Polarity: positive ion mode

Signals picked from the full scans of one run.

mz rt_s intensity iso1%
223.992 42 3.5e2 -
112.009 42 2.3e2 -
640.889 42 1.7e2 -
638.887 42 1.3e2 -
641.879 42 1.2e2 -
224.995 42 1.1e2 -
151.039 42 1.1e2 -
670.844 42 1.0e2 -
669.843 42 9.5e1 -
642.884 42 9.3e1 -
384.932 42 8.8e1 -
255.947 42 8.1e1 -
414.887 42 8.0e1 -
201.978 42 7.0e1 -
383.938 42 6.9e1 -
269.956 42 5.6e1 -
524.907 42 5.4e1 -
270.951 42 5.1e1 -
110.003 43 7.4e2 -
182.965 43 2.7e2 -
111.012 43 2.4e2 -
200.978 43 2.3e2 -
254.948 43 2.0e2 -
114.990 43 1.3e2 14
382.932 43 1.3e2 -
128.023 43 1.2e2 -
639.892 43 1.1e2 -
184.966 43 1.1e2 -
671.843 43 9.7e1 68
112.971 43 8.9e1 -
202.977 43 8.9e1 21
444.838 43 7.8e1 -
214.920 43 7.2e1 -
299.906 43 6.4e1 -
410.927 43 5.8e1 -
140.965 43 2.3e2 -
213.920 43 2.0e2 -
225.991 43 1.3e2 -
231.930 43 8.7e1 -
320.872 45 4.0e2 -
1081.514 46 6.7e1 -
1250.424 46 5.9e1 -
1098.521 46 5.3e1 -
1157.470 46 5.2e1 108
526.761 47 4.0e2 -
444.802 47 1.3e2 -
1032.535 47 1.2e2 -
1116.489 47 1.1e2 -
864.605 47 1.0e2 -
376.812 47 7.7e1 -
1368.384 47 7.6e1 -
510.786 47 7.1e1 -
276.881 47 6.8e1 -
997.536 47 6.3e1 -
290.848 47 3.0e3 -
542.733 47 1.5e3 -
458.772 47 1.2e3 7
544.734 47 8.1e2 -
442.802 47 3.0e2 -
274.878 47 2.7e2 -
710.659 47 2.5e2 -
626.698 47 2.5e2 -
374.816 47 2.3e2 -
794.625 47 2.3e2 -
124.927 47 2.1e2 -
878.584 47 1.9e2 -
528.762 47 1.8e2 -
962.543 47 1.7e2 -
778.650 47 1.4e2 -
862.611 47 1.4e2 -
1046.514 47 1.3e2 -
543.743 47 1.2e2 -
610.726 47 1.2e2 -
1132.474 47 1.2e2 -
696.686 47 1.1e2 -
780.652 47 9.7e1 -
1040.514 47 8.8e1 -
882.576 47 8.6e1 -
1114.497 47 8.5e1 -
798.623 47 7.6e1 -
1052.487 47 7.3e1 -
1123.483 47 7.3e1 -
1166.466 47 7.2e1 -
998.538 47 7.0e1 -
1083.498 47 6.5e1 -
1039.509 47 6.4e1 -
1286.408 47 5.9e1 -
1034.529 47 5.7e1 -
1089.485 47 5.6e1 -
1386.380 47 5.3e1 -
206.883 48 1.8e3 -
292.850 48 1.0e3 -
122.924 48 1.0e3 -
208.889 48 5.8e2 -
1048.510 48 1.7e2 39
291.857 48 1.3e2 -
294.849 48 1.3e2 -
632.658 48 1.3e2 -
1216.437 48 1.1e2 -
1298.399 48 7.8e1 -
